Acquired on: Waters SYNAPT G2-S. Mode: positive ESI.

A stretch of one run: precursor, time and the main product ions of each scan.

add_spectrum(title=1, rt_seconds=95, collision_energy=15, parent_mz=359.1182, mz=[103.9547, 200.8955, 202.1667, 208.0390, 210.0579, 230.1427, 259.0919, 267.0089, 302.1228, 314.3063, 339.9955, 341.1097, 355.2382, 359.1177], I=[0.08, 0.83, 0.09, 0.18, 0.71, 0.24, 0.11, 0.15, 0.11, 0.10, 0.08, 0.07, 1.00, 0.48])

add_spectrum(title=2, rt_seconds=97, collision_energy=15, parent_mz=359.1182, mz=[147.0797, 158.1171, 159.8626, 170.0290, 208.8627, 221.0798, 221.0868, 239.0989, 242.8854, 262.9583, 276.8743, 282.9756, 359.1139, 359.1208], I=[0.32, 0.37, 0.10, 0.09, 0.10, 0.22, 0.08, 0.13, 0.20, 0.21, 0.34, 0.07, 0.46, 1.00])

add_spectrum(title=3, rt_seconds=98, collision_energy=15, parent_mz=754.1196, mz=[341.2593, 521.7120, 553.7122, 567.7089, 594.5133, 625.4436, 636.0858, 636.1545, 637.2350, 675.9535, 693.6675, 704.2878, 738.1888, 750.2598], I=[0.19, 0.23, 0.45, 0.21, 0.76, 0.44, 0.36, 0.48, 0.35, 0.22, 1.00, 0.29, 0.22, 0.33])

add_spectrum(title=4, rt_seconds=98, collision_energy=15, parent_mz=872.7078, mz=[603.8929, 609.0696, 671.8229, 717.0494, 722.4542, 749.8827, 772.0208, 776.0448, 776.2004, 808.8912, 811.5948, 814.4917, 817.4041, 849.3704], I=[0.13, 0.21, 0.32, 0.23, 0.41, 0.15, 0.26, 0.21, 0.37, 0.21, 0.57, 0.40, 1.00, 0.22])

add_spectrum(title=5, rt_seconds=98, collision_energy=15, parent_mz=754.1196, mz=[490.3300, 521.2032, 536.9147, 573.8300, 582.7361, 631.4606, 634.6466, 649.6567, 655.5351, 666.3514, 669.7719, 714.9685, 721.9492, 736.0712], I=[0.62, 0.50, 1.00, 0.14, 0.15, 0.20, 0.68, 0.20, 0.29, 0.24, 0.66, 0.31, 0.28, 0.19])

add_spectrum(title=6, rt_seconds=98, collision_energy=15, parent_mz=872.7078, mz=[80.0368, 234.2784, 511.4850, 537.2040, 632.9564, 663.2687, 691.2704, 706.6080, 761.6255, 767.2404, 775.8890, 806.6074, 826.6477, 866.7107], I=[1.00, 0.53, 0.24, 0.20, 0.22, 0.22, 0.40, 0.98, 0.69, 0.69, 0.20, 0.13, 0.25, 0.19])

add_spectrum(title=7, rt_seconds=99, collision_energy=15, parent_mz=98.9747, mz=[52.0254, 64.9448, 68.9771, 72.9853, 76.0084, 93.9965, 96.8865], I=[0.62, 1.00, 0.79, 0.96, 0.59, 0.55, 0.83])

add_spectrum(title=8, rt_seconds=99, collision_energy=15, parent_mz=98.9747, mz=[55.1895, 56.7033, 64.9144, 77.9792], I=[0.50, 0.39, 0.66, 1.00])

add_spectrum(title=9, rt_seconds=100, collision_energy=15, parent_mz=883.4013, mz=[717.3934, 772.0536, 772.7596, 784.7448, 789.7974, 792.1965, 792.9887, 796.1650, 818.6273, 855.2897, 855.6028, 857.2587, 870.0731, 877.2165], I=[0.61, 0.71, 0.69, 0.48, 0.61, 1.00, 0.66, 0.94, 0.66, 0.83, 0.55, 0.86, 0.52, 0.67])

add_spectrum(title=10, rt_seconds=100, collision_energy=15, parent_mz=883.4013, mz=[445.5334, 523.9641, 618.5078, 691.2866, 720.7317, 739.7684, 741.0004, 751.1794, 796.7288, 804.0995, 809.0657, 834.8622, 851.8344, 862.6218], I=[0.20, 1.00, 0.31, 0.16, 0.16, 0.20, 0.17, 0.38, 0.44, 0.44, 0.16, 0.38, 0.21, 0.24])

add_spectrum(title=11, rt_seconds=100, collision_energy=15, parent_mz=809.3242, mz=[151.8050, 325.9036, 400.1565, 491.8633, 532.2563, 686.6882, 701.6784, 703.5516, 730.0773, 732.2786, 754.3608, 770.7582, 777.1984, 790.3307], I=[0.68, 0.37, 0.32, 0.29, 0.41, 0.49, 0.49, 0.30, 0.65, 1.00, 0.71, 0.31, 0.44, 0.64])

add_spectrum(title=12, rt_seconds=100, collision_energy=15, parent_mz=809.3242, mz=[364.3629, 498.4796, 518.4053, 576.2120, 597.3361, 621.9532, 625.2992, 629.1993, 702.8542, 737.3282, 743.6658, 745.8694, 746.9769, 773.3511], I=[0.17, 0.17, 0.22, 0.24, 0.18, 0.54, 0.18, 0.22, 1.00, 0.49, 0.60, 0.24, 0.22, 0.25])

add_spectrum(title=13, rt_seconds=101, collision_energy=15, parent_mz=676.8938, mz=[367.7069, 573.0493, 580.2574, 582.0169, 600.8472, 603.6404, 604.8590, 607.1833, 610.0997, 618.4533, 621.6826, 627.5136, 646.2677, 649.5944], I=[0.69, 0.26, 0.37, 0.55, 0.95, 0.47, 0.61, 0.62, 1.00, 0.50, 0.47, 0.39, 0.61, 0.30])

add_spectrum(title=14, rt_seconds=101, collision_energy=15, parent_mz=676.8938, mz=[417.9411, 424.3111, 471.3918, 533.7902, 543.4703, 557.5082, 563.2227, 568.6671, 570.9099, 577.0200, 585.1707, 600.6628, 622.1004, 642.3813], I=[0.23, 0.19, 0.21, 0.21, 0.43, 0.33, 0.33, 0.46, 1.00, 0.36, 0.30, 0.25, 0.34, 0.64])

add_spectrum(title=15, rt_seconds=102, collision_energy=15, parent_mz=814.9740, mz=[216.1079, 642.9991, 695.2310, 718.7169, 724.1910, 727.3090, 737.7793, 745.1856, 755.0389, 772.0087, 778.9012, 782.3215, 790.2611, 799.0186], I=[0.41, 0.42, 0.62, 0.85, 0.63, 0.45, 0.37, 0.41, 0.79, 1.00, 0.39, 0.72, 0.68, 0.59])

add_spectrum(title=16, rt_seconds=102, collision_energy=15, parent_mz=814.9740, mz=[622.9116, 639.4615, 648.0079, 679.5726, 712.9534, 715.3284, 715.6227, 724.9902, 736.7764, 739.8111, 757.5468, 780.2117, 785.8406, 808.3453], I=[0.31, 0.34, 0.65, 0.31, 0.61, 0.29, 0.97, 0.41, 1.00, 0.68, 0.80, 0.33, 0.71, 0.82])

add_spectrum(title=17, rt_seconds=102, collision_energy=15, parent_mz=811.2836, mz=[75.9491, 98.0857, 260.2469, 628.3890, 713.7617, 726.1432, 726.2072, 736.4338, 738.9589, 759.6811, 767.3777, 776.3358, 790.1481, 796.2460], I=[0.61, 0.93, 1.00, 0.48, 0.63, 0.73, 0.75, 0.77, 0.54, 0.45, 0.64, 0.57, 0.52, 0.71])

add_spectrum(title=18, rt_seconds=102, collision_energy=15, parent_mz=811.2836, mz=[605.9808, 640.8214, 671.9988, 674.1484, 684.1578, 701.9543, 710.0480, 722.3191, 725.6175, 726.5959, 731.9717, 758.3727, 806.1617, 808.6130], I=[0.41, 0.44, 0.44, 0.53, 0.76, 0.86, 0.63, 0.38, 0.55, 0.67, 1.00, 0.73, 0.45, 0.43])

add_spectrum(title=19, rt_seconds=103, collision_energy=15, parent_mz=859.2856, mz=[104.9887, 334.9849, 577.7689, 748.1526, 750.1546, 752.8550, 777.4250, 789.5516, 805.1162, 806.4167, 821.7282, 843.9197, 849.6218, 854.2027], I=[0.51, 0.57, 0.53, 0.78, 0.58, 0.59, 0.66, 0.52, 0.67, 1.00, 0.59, 0.89, 0.57, 0.53])

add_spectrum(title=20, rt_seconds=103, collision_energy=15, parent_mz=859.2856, mz=[255.7627, 682.5718, 689.3925, 717.8149, 754.7537, 764.6218, 767.2791, 769.5069, 775.0027, 776.4758, 785.2034, 833.4166, 852.1705, 855.4135], I=[1.00, 0.25, 0.30, 0.73, 0.26, 0.31, 0.27, 0.29, 0.69, 0.25, 0.65, 0.77, 0.47, 0.28])

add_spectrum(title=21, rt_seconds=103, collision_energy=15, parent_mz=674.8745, mz=[154.1154, 331.3334, 350.7097, 509.8972, 547.9636, 574.9667, 609.6411, 611.5692, 615.5748, 618.8445, 623.2893, 631.1000, 641.3419, 659.4971], I=[0.62, 0.72, 0.73, 0.47, 0.42, 0.38, 0.75, 0.47, 0.56, 0.74, 1.00, 0.98, 0.69, 0.43])

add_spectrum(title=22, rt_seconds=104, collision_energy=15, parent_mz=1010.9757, mz=[440.4619, 752.1678, 773.7222, 810.3784, 843.4476, 908.3433, 918.9456, 920.5435, 936.5323, 941.7034, 943.6722, 971.5823, 985.7524, 998.8207], I=[0.46, 0.29, 0.25, 0.23, 0.22, 0.57, 0.22, 0.19, 1.00, 0.65, 0.64, 0.55, 0.49, 0.99])

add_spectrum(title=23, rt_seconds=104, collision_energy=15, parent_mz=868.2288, mz=[608.3740, 644.7070, 657.8142, 716.3220, 721.8792, 727.9808, 767.9669, 768.3748, 783.1440, 807.5764, 814.6637, 814.6989, 855.4475, 866.0378], I=[0.48, 0.23, 0.20, 0.33, 0.32, 0.30, 0.31, 0.60, 0.44, 0.32, 0.30, 0.23, 1.00, 0.20])

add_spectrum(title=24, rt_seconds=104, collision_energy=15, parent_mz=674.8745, mz=[482.8279, 556.4276, 571.1292, 583.1202, 585.8320, 593.9247, 596.4114, 598.8323, 611.0781, 620.9617, 622.8638, 635.1608, 644.4243, 657.1336], I=[0.27, 0.79, 0.29, 0.36, 0.54, 0.46, 0.35, 1.00, 0.93, 0.32, 0.27, 0.74, 0.43, 0.41])

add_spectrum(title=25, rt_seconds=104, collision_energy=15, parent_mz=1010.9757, mz=[683.5430, 744.2549, 832.4660, 838.1147, 849.8260, 871.6469, 920.1276, 928.9764, 937.8127, 937.9477, 938.9860, 946.9749, 962.3729, 964.8585], I=[0.30, 0.12, 0.19, 0.21, 0.15, 0.25, 0.19, 0.35, 1.00, 0.16, 0.23, 0.17, 0.14, 0.94])

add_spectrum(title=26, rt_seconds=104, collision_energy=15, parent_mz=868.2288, mz=[520.4468, 623.6209, 645.2423, 671.9645, 681.4886, 693.6122, 712.0350, 736.8891, 741.4523, 774.3868, 775.9094, 780.5702, 793.9859, 825.9031], I=[0.35, 0.37, 0.35, 0.53, 0.63, 0.83, 0.46, 0.46, 0.42, 1.00, 0.37, 0.60, 0.43, 0.36])

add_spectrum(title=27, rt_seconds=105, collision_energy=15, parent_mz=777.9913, mz=[195.0707, 346.1145, 539.3793, 571.1395, 632.3946, 634.4374, 650.1721, 655.5797, 665.5649, 680.3829, 687.3155, 687.9277, 717.5166, 771.3808], I=[0.67, 0.41, 0.41, 0.57, 0.60, 0.85, 0.40, 0.42, 0.38, 0.40, 1.00, 0.64, 0.62, 0.76])

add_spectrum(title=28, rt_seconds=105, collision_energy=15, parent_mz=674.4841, mz=[382.2764, 515.6880, 517.4213, 535.0426, 550.1273, 557.3955, 566.4264, 579.0405, 601.4941, 603.8704, 622.9347, 626.9733, 628.4216, 671.3708], I=[0.52, 0.50, 0.60, 0.79, 0.70, 0.78, 0.47, 1.00, 0.95, 0.49, 0.56, 0.83, 0.56, 0.58])

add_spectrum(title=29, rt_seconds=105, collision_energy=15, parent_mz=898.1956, mz=[651.5672, 674.9094, 750.5329, 759.0168, 763.7853, 768.0736, 772.5494, 815.4938, 816.1117, 817.8928, 820.0884, 820.9204, 872.2479, 876.7987], I=[0.63, 0.47, 0.28, 0.66, 0.32, 0.53, 0.28, 1.00, 0.45, 0.36, 0.28, 0.85, 0.75, 0.45])

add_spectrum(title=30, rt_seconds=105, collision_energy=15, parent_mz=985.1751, mz=[656.6599, 748.1800, 786.4479, 809.1104, 821.0705, 842.6931, 848.1803, 878.9118, 906.4386, 955.1050, 965.5280, 967.2095, 978.3753, 981.9589], I=[0.35, 0.38, 0.56, 0.46, 0.86, 0.63, 0.36, 1.00, 0.58, 0.37, 0.38, 0.97, 0.38, 0.48])

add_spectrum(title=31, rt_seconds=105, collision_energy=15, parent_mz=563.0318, mz=[162.0645, 201.0787, 299.1704, 396.0310, 417.8300, 436.9368, 437.1883, 453.1744, 468.1913, 522.2089, 525.2040, 538.2175, 544.9797, 558.3884], I=[0.08, 0.08, 0.14, 0.17, 0.15, 0.15, 0.08, 0.17, 0.08, 0.08, 0.19, 1.00, 0.23, 0.29])

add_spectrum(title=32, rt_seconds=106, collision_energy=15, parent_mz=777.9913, mz=[574.9379, 601.2362, 620.2539, 643.6694, 658.4761, 674.4056, 694.6407, 697.7318, 699.4877, 700.4734, 703.2908, 710.1531, 720.7398, 723.1055], I=[0.63, 0.34, 1.00, 0.62, 0.54, 0.33, 0.58, 0.49, 0.76, 0.36, 0.45, 0.63, 0.38, 0.98])

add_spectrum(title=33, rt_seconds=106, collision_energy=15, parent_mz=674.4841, mz=[447.4807, 521.8793, 528.2922, 531.7130, 534.3196, 563.8474, 564.9083, 590.4394, 591.4051, 606.6556, 612.7595, 631.1321, 634.3274, 638.4500], I=[0.51, 0.71, 0.52, 0.88, 0.54, 0.91, 0.84, 0.54, 0.57, 1.00, 0.64, 0.95, 0.64, 0.53])

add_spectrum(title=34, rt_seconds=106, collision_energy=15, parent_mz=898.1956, mz=[609.8354, 673.5757, 705.3789, 707.3920, 741.8259, 754.6829, 778.4078, 783.6137, 783.6974, 835.5443, 837.5287, 862.3914, 873.8745, 890.5966], I=[0.20, 0.20, 0.19, 0.29, 0.20, 1.00, 0.96, 0.25, 0.30, 0.55, 0.18, 0.40, 0.29, 0.38])

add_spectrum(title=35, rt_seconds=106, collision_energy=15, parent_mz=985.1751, mz=[404.4147, 471.5106, 476.6541, 548.5665, 616.1972, 643.0211, 670.9019, 770.0276, 781.3558, 811.8776, 832.2120, 926.8324, 969.0967, 974.9334], I=[0.12, 0.14, 0.74, 0.12, 0.10, 0.16, 0.40, 0.52, 0.36, 0.46, 1.00, 0.11, 0.19, 0.15])

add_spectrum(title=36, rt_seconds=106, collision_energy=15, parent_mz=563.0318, mz=[117.0679, 232.0951, 232.0998, 339.1234, 428.3136, 455.2103, 464.1868, 473.8302, 485.3487, 488.4636, 488.4962, 491.1859, 514.7186, 526.8065], I=[0.53, 0.43, 1.00, 0.35, 0.68, 0.71, 0.30, 0.44, 0.68, 0.50, 0.32, 0.86, 0.35, 0.66])

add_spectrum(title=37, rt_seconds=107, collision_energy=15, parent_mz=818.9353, mz=[579.4401, 684.2494, 703.3311, 724.9738, 738.2551, 755.7147, 757.3412, 757.3979, 757.9167, 765.0949, 768.8770, 770.3126, 797.7939, 810.3138], I=[0.69, 0.68, 0.53, 0.80, 0.83, 0.69, 0.62, 0.55, 0.88, 1.00, 0.63, 0.74, 0.71, 0.56])

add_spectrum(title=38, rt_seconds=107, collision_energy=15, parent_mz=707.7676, mz=[520.8547, 572.5003, 572.8561, 583.0369, 608.4909, 628.6142, 633.3467, 636.7059, 637.1047, 649.3538, 663.7475, 666.5828, 682.2656, 696.5007], I=[0.40, 0.43, 0.36, 0.71, 0.37, 0.98, 0.53, 0.74, 0.41, 1.00, 0.43, 0.55, 0.32, 0.41])

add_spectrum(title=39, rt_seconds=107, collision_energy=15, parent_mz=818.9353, mz=[662.7051, 686.4850, 691.2642, 691.5483, 696.8203, 710.8721, 731.5768, 732.0333, 741.5320, 774.0728, 775.4709, 787.2413, 805.3348, 807.7042], I=[0.58, 0.30, 0.30, 0.27, 0.69, 0.72, 0.92, 1.00, 0.64, 0.72, 0.60, 0.62, 0.35, 0.54])

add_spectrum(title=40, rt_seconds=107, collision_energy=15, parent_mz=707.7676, mz=[404.1725, 520.9868, 543.9641, 547.0430, 590.3828, 593.9042, 594.0816, 597.6349, 604.4814, 627.7554, 635.5946, 660.9589, 677.0403, 693.5063], I=[0.39, 0.31, 0.30, 0.34, 0.58, 0.43, 0.30, 0.31, 0.31, 0.74, 1.00, 0.82, 0.88, 0.33])

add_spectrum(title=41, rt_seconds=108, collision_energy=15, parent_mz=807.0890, mz=[115.9974, 521.0290, 623.2294, 720.4196, 727.4222, 730.2057, 735.5693, 771.1259, 771.4413, 775.4341, 777.9345, 782.4193, 795.0525, 798.5143], I=[0.73, 0.60, 0.53, 0.63, 0.67, 0.67, 0.61, 0.48, 0.56, 1.00, 0.91, 0.48, 0.65, 0.58])

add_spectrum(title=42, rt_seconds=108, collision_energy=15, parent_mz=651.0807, mz=[450.8908, 468.3654, 468.4879, 482.6831, 495.3896, 495.5258, 502.1795, 515.5300, 555.7994, 584.8305, 593.0273, 600.2854, 622.7407, 627.2468], I=[0.31, 0.48, 0.49, 0.44, 0.26, 0.28, 0.35, 0.69, 0.60, 0.36, 0.73, 1.00, 0.28, 0.32])

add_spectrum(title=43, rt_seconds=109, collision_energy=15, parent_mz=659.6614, mz=[395.7430, 458.9952, 500.1041, 517.8553, 527.7826, 544.8366, 545.6550, 576.3297, 592.7043, 593.7139, 607.1982, 608.5575, 610.6512, 642.6914], I=[0.29, 0.37, 0.40, 0.59, 0.24, 0.25, 0.63, 0.62, 0.84, 0.29, 1.00, 0.50, 0.26, 0.87])

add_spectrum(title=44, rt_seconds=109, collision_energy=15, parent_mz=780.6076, mz=[533.0351, 634.3086, 660.9800, 674.6448, 696.3929, 696.6006, 702.9185, 703.8634, 718.3506, 719.3090, 724.9531, 726.7492, 733.0018, 745.9767], I=[0.37, 0.61, 0.33, 1.00, 0.42, 0.23, 0.37, 0.29, 0.61, 0.35, 0.46, 0.26, 0.60, 0.98])

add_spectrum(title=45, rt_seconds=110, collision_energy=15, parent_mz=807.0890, mz=[424.8387, 531.2238, 545.5463, 586.7104, 587.0184, 591.1005, 630.6688, 633.9366, 695.1686, 740.0851, 742.2854, 757.4276, 791.3486, 803.7641], I=[0.38, 0.37, 0.27, 0.29, 0.28, 0.60, 0.33, 0.34, 0.42, 1.00, 0.54, 0.47, 0.28, 0.40])

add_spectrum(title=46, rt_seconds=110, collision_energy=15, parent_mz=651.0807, mz=[238.0956, 325.8083, 422.3647, 438.4385, 477.2652, 537.8008, 538.3518, 543.0172, 558.2190, 563.2137, 572.6189, 577.9768, 608.0996, 627.4364], I=[0.35, 1.00, 0.31, 0.88, 0.31, 0.58, 0.44, 0.34, 0.79, 0.36, 0.44, 0.43, 0.53, 0.47])

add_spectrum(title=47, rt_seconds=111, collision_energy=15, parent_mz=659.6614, mz=[416.4149, 417.1617, 440.1744, 461.2066, 490.8984, 493.7272, 507.8656, 524.1548, 568.9619, 576.4373, 577.6598, 606.3596, 639.4378, 657.2372], I=[0.38, 0.34, 0.88, 0.37, 1.00, 0.63, 0.54, 0.26, 0.52, 0.31, 0.37, 0.48, 0.61, 0.43])

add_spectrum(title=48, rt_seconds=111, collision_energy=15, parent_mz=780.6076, mz=[454.3162, 473.6884, 479.5287, 548.9634, 573.0843, 574.4977, 585.0654, 590.4834, 602.5552, 602.9003, 647.7715, 649.3480, 688.9072, 737.4825], I=[0.43, 0.31, 0.37, 0.31, 0.44, 0.28, 0.45, 1.00, 0.31, 0.29, 0.26, 0.26, 0.60, 0.35])

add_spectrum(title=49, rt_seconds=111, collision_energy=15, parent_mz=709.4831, mz=[72.9991, 548.4525, 573.3321, 612.4387, 632.2242, 635.9460, 649.3078, 660.9238, 661.5912, 672.0317, 678.4088, 683.0132, 687.0582, 694.9684], I=[0.55, 0.84, 0.43, 0.62, 0.54, 0.59, 0.82, 1.00, 0.43, 0.86, 0.66, 0.80, 0.41, 0.73])

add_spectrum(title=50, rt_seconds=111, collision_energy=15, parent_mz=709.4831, mz=[121.0072, 459.4520, 459.7550, 482.1907, 499.1572, 529.7151, 602.6703, 612.8518, 622.4492, 623.1718, 627.5418, 628.3761, 629.0484, 673.7578], I=[0.79, 0.33, 0.48, 0.32, 0.57, 0.35, 0.32, 0.95, 0.45, 1.00, 0.39, 0.51, 0.55, 0.47])

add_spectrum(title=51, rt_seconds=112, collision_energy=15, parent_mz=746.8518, mz=[162.8616, 447.4317, 606.1550, 622.7943, 635.2665, 678.4229, 680.1547, 681.2950, 691.3004, 701.1144, 701.7160, 712.9279, 723.5856, 735.7623], I=[0.45, 0.47, 0.58, 0.52, 0.52, 0.80, 0.55, 0.74, 0.47, 0.89, 0.86, 1.00, 0.74, 0.62])

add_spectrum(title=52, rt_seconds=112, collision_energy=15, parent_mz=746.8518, mz=[585.9078, 603.9594, 608.1644, 634.0961, 646.3149, 664.8857, 673.2920, 674.2682, 679.3788, 683.1104, 692.8834, 701.7070, 703.1240, 723.5239], I=[0.79, 0.85, 0.78, 0.68, 0.77, 0.60, 0.70, 0.96, 0.58, 0.54, 1.00, 0.61, 0.74, 0.54])

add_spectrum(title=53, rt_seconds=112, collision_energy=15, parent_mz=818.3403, mz=[222.0280, 386.3815, 603.3539, 620.3696, 733.8311, 735.6983, 737.5065, 738.4800, 739.7932, 750.6650, 764.0071, 793.5300, 806.2357, 815.9243], I=[0.63, 0.67, 0.71, 0.63, 0.63, 1.00, 0.74, 0.64, 0.84, 0.77, 0.64, 0.83, 0.70, 0.66])

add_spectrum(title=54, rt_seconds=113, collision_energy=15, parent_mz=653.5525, mz=[424.2474, 484.4133, 513.9968, 520.4499, 554.0283, 572.6744, 574.9346, 577.2515, 598.2869, 609.8003, 617.4969, 617.9968, 621.4306, 641.0995], I=[0.44, 0.46, 0.52, 0.46, 0.31, 0.57, 0.57, 1.00, 0.53, 0.43, 0.84, 0.91, 0.51, 0.79])

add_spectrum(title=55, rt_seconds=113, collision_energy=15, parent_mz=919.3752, mz=[643.2393, 763.8636, 798.0582, 807.1459, 811.8135, 821.4839, 829.2731, 830.3434, 846.3256, 863.0662, 877.0627, 904.5631, 907.6364, 909.0723], I=[0.49, 0.36, 0.64, 0.64, 0.87, 0.78, 0.71, 0.67, 0.75, 1.00, 0.50, 0.71, 0.41, 0.54])

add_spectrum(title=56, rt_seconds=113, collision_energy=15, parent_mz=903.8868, mz=[630.2303, 660.5815, 714.3728, 781.9948, 782.8413, 786.2510, 789.0234, 829.0178, 830.9681, 833.2464, 840.9702, 863.4402, 894.0062, 894.7972], I=[0.38, 0.61, 0.31, 0.94, 0.65, 0.50, 0.28, 0.42, 0.38, 0.84, 0.49, 0.44, 0.69, 1.00])

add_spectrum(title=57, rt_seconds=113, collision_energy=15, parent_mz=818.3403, mz=[487.1977, 659.9642, 673.6802, 683.0340, 690.9641, 691.8611, 701.6851, 701.8265, 707.5642, 715.9189, 732.8956, 752.7721, 760.5964, 782.4375], I=[0.27, 0.33, 0.35, 0.31, 0.30, 0.72, 0.31, 0.53, 0.27, 0.27, 0.28, 0.27, 1.00, 0.56])

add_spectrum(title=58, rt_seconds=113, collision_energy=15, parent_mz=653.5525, mz=[279.1215, 424.0359, 502.1966, 512.0300, 522.5182, 541.3835, 546.0586, 562.4758, 578.5629, 582.7466, 586.3717, 590.7704, 610.6297, 620.4605], I=[0.36, 0.39, 0.41, 0.38, 0.40, 0.38, 1.00, 0.71, 0.52, 0.66, 0.40, 0.89, 0.53, 0.39])

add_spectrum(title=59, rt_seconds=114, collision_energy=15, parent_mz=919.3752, mz=[758.4938, 778.8080, 789.2322, 814.9196, 815.0793, 828.6094, 835.0710, 851.8267, 852.6821, 875.8843, 875.9869, 884.8664, 885.3176, 896.6145], I=[0.26, 0.52, 0.26, 1.00, 0.25, 0.26, 0.22, 0.78, 0.23, 0.94, 0.27, 0.40, 0.39, 0.76])

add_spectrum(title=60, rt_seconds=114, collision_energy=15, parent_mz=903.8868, mz=[283.2126, 628.8292, 676.6431, 683.3245, 717.3886, 792.1617, 797.0946, 800.3913, 807.9437, 815.5899, 840.5806, 844.7751, 849.6866, 895.0443], I=[0.41, 1.00, 0.27, 0.31, 0.34, 0.76, 0.93, 0.29, 0.59, 0.44, 0.36, 0.67, 0.71, 0.40])
